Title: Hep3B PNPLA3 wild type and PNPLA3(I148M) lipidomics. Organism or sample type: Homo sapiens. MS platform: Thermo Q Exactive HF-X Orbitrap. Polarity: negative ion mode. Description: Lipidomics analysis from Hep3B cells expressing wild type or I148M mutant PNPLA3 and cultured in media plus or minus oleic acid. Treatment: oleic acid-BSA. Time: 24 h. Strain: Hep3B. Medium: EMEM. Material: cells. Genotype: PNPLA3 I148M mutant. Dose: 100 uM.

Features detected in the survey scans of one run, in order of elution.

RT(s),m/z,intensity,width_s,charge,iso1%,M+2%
896,221.8784,5.3e4,13,-,-,-
896,629.4430,4.6e4,28,-,-,-
897,1314.7514,2.3e5,6,1,61,27
897,1168.7504,2.0e5,6,1,60,43
897,271.0159,1.8e5,21,-,-,-
897,769.5711,1.3e5,34,-,-,-
897,1382.7393,8.2e4,6,1,102,-
897,1195.7695,7.5e4,6,1,62,-
897,866.5893,6.1e4,15,1,67,-
897,218.8775,5.4e4,17,-,-,-
897,828.5839,5.2e4,15,-,-,-
897,1330.7198,5.0e4,7,1,75,-
897,658.4772,5.0e4,16,-,-,-
898,216.8792,9.8e4,13,-,-,-
898,1038.6778,9.2e4,7,1,57,-
898,230.9312,4.8e4,16,-,-,-
898,214.4031,4.7e4,12,-,-,-
899,875.6856,1.2e5,14,1,53,-
900,805.6435,1.9e5,17,1,45,13
900,782.5707,5.4e4,9,1,59,-
900,202.9391,3.7e4,33,-,-,-
901,840.6575,2.0e5,7,1,50,18
901,774.5869,9.5e4,6,1,54,-
901,706.5997,5.4e4,5,1,44,-
901,940.6715,4.6e4,6,1,50,-
901,821.6109,4.1e4,11,-,-,-
902,872.6832,2.6e5,6,1,48,19
902,773.5826,7.9e4,8,-,-,-
902,1006.7047,4.1e4,8,-,-,-
903,1482.9039,2.7e5,6,1,86,39
903,839.5618,8.6e4,10,1,34,-
903,866.6295,8.0e4,24,1,63,-
903,1161.7346,4.2e4,11,-,-,-
903,974.5331,3.8e4,9,-,-,-
904,783.6375,8.3e4,16,-,-,-
904,1492.9250,4.8e4,5,1,85,-
905,1449.8444,7.7e4,6,1,89,52
905,718.5621,3.7e4,5,-,-,-
906,870.5639,9.8e4,8,1,50,-
906,751.5151,6.9e4,6,1,64,-
907,1347.8118,7.2e4,5,1,64,-
908,911.6485,1.8e5,20,1,54,19
908,726.6246,1.8e5,5,1,51,-
908,1194.7747,1.4e5,8,1,67,54
908,794.6118,1.3e5,5,1,55,-
908,890.5885,8.1e4,8,1,57,-
908,680.6202,7.3e4,5,1,57,-
908,979.6350,7.0e4,16,1,43,-
908,474.2858,5.4e4,13,-,-,-
908,541.4830,4.6e4,13,-,-,-
908,1193.7894,4.4e4,14,-,-,-
909,527.4666,1.9e5,13,-,-,-
909,1106.7552,1.7e5,6,1,68,-
909,650.5729,1.3e5,6,1,45,-
909,613.5051,1.3e5,4,1,46,-
909,555.4983,1.2e5,13,-,-,-
909,221.1543,1.1e5,12,-,-,-
909,692.5841,7.6e4,5,-,-,-
909,513.4513,6.3e4,13,-,-,-
909,227.1287,4.0e4,8,-,-,-
910,683.5280,3.5e5,7,1,37,12
910,1220.7492,2.9e5,7,1,72,29
910,311.1686,2.3e5,343,-,-,-
910,1204.7932,1.6e5,6,1,63,29
910,629.4917,1.1e5,5,1,43,-
910,1234.0421,1.0e5,4,1,65,-
910,565.5562,9.3e4,10,1,43,-
910,1288.7357,8.9e4,8,1,72,-
910,249.0347,7.9e4,6,-,-,-
910,313.2384,6.4e4,14,-,-,-
910,269.2122,5.7e4,13,-,-,-
910,485.4197,5.5e4,13,1,45,-
910,745.5618,5.3e4,21,-,-,-
910,739.5544,5.0e4,4,-,-,-
910,306.9189,4.7e4,11,-,-,-
910,249.1493,4.2e4,6,-,-,-
910,374.9066,3.7e4,7,-,-,-
911,715.5525,7.9e4,5,-,-,-
911,210.8835,6.9e4,12,-,-,-
911,1142.7331,5.4e4,6,1,80,-
911,257.2120,5.3e4,10,-,-,-
911,543.4997,4.7e4,9,-,-,-
911,248.9405,4.6e4,12,-,-,-
911,243.1599,4.4e4,14,-,-,-
911,420.9058,4.3e4,8,-,-,-
911,369.3373,4.0e4,13,-,-,-
911,229.1443,3.9e4,13,-,-,-
911,212.8813,3.9e4,13,-,-,-
912,1260.0584,2.0e5,5,1,91,-
912,325.1842,1.5e5,347,-,-,-
912,682.5285,1.5e5,7,-,-,-
912,1289.8449,1.2e5,6,1,69,50
912,204.9700,8.0e4,9,-,-,-
912,483.4418,7.7e4,13,-,-,-
912,1289.0558,6.5e4,4,-,-,-
912,315.2538,6.3e4,13,-,-,-
912,271.2279,6.1e4,12,-,-,-
912,732.5546,6.0e4,7,-,-,-
912,281.2487,5.8e4,7,-,-,-
912,852.5738,5.5e4,9,-,-,-
